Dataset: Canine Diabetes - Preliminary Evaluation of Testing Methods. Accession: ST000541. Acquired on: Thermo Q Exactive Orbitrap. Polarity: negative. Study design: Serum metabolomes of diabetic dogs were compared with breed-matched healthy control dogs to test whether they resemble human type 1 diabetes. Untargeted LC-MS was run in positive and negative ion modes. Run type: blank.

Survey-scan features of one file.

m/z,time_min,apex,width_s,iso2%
133.014,1.06,4.2e5,3,-
232.903,1.07,3.3e5,308,-
89.024,1.22,5.1e5,3,-
112.986,1.24,1.6e7,4,1
198.936,1.35,1.9e5,403,-
88.966,1.36,1.9e5,2,-
88.965,1.50,2.2e5,18,-
88.967,1.81,1.8e5,2,-
322.898,1.89,2.1e5,304,-
88.965,1.94,2.4e5,18,-
96.960,1.97,3.1e5,28,-
89.011,2.05,1.9e5,4,-
89.010,2.10,2.4e5,22,-
88.965,2.18,2.3e5,14,-
92.007,2.38,1.7e5,22,-
92.007,2.48,1.7e5,20,-
88.965,2.50,2.3e5,7,-
89.010,2.52,2.3e5,22,-
88.965,2.62,2.4e5,8,-
72.993,2.68,3.1e5,55,-
89.010,2.71,2.5e5,10,-
92.007,2.82,1.7e5,7,-
298.917,2.91,1.9e5,296,-
88.965,2.93,2.6e5,15,-
220.939,2.97,1.3e6,314,-
89.010,3.01,2.5e5,20,-
202.941,3.07,2.5e5,311,-
88.965,3.13,2.5e5,15,-
92.007,3.15,1.8e5,15,-
89.075,3.16,1.7e5,2,-
89.010,3.25,2.4e5,8,-
88.965,3.31,2.4e5,11,-
89.075,3.32,1.7e5,2,-
89.010,3.49,2.3e5,12,-
88.965,3.54,2.4e5,14,-
92.007,3.58,1.7e5,20,-
89.075,3.59,1.9e5,2,-
72.992,3.74,2.9e5,15,-
88.966,3.75,2.4e5,3,-
89.010,3.89,2.4e5,26,-
89.075,4.05,1.7e5,2,-
88.899,4.06,1.8e5,1,-
88.965,4.08,2.5e5,21,-
89.009,4.11,2.5e5,13,-
306.925,4.15,1.3e6,329,-
88.966,4.22,2.4e5,4,-
100.988,4.24,1.7e5,18,-
90.992,4.26,5.6e5,331,-
92.007,4.27,1.7e5,6,-
89.010,4.43,2.5e5,16,-
88.966,4.52,2.3e5,4,-
216.930,4.58,1.7e5,327,-
88.966,4.61,2.4e5,8,-
117.986,4.62,2.3e5,313,-
92.007,4.63,1.7e5,19,-
89.010,4.71,2.4e5,27,-
88.965,4.75,2.4e5,4,-
262.936,4.80,5.4e5,346,-
218.946,4.95,5.7e5,384,-
88.965,4.98,2.5e5,5,-
92.007,5.00,1.7e5,20,-
89.010,5.02,2.3e5,13,-
89.075,5.07,1.9e5,3,-
88.899,5.07,1.8e5,2,-
89.010,5.26,2.2e5,3,-
89.075,5.30,1.8e5,2,-
89.010,5.30,2.4e5,5,-
172.940,5.40,2.9e5,375,-
178.983,5.41,3.5e5,311,-
118.999,5.42,8.0e5,328,-
88.988,5.43,6.2e7,336,-
116.983,5.43,6.4e6,320,-
134.994,5.43,3.0e5,280,-
186.965,5.43,2.2e5,326,-
89.010,5.51,2.4e5,19,-
100.988,5.53,1.6e5,25,-
88.965,5.68,2.4e5,3,-
88.965,5.73,2.2e5,6,-
92.007,5.73,1.7e5,14,-
89.010,5.75,2.1e5,17,-
100.004,5.95,1.5e6,76,-
92.007,5.96,1.8e5,6,-
146.961,5.97,3.2e5,565,-
92.007,6.05,1.7e5,6,-
72.993,6.08,6.6e5,76,-
103.003,6.11,3.4e5,68,-
112.004,6.11,2.0e5,59,-
92.025,6.13,1.7e5,2,-
92.025,6.15,1.8e5,2,-
92.007,6.16,1.7e5,7,-
92.025,6.25,1.9e5,3,-
130.015,6.32,5.7e5,65,-
75.008,6.34,1.8e5,89,-
92.007,6.34,1.7e5,11,-
92.007,6.39,1.7e5,4,-
85.004,6.42,1.5e6,115,-
87.008,6.43,3.5e5,688,-
92.007,6.44,1.7e5,3,-
92.007,6.49,1.7e5,3,-
92.007,6.53,1.7e5,3,-
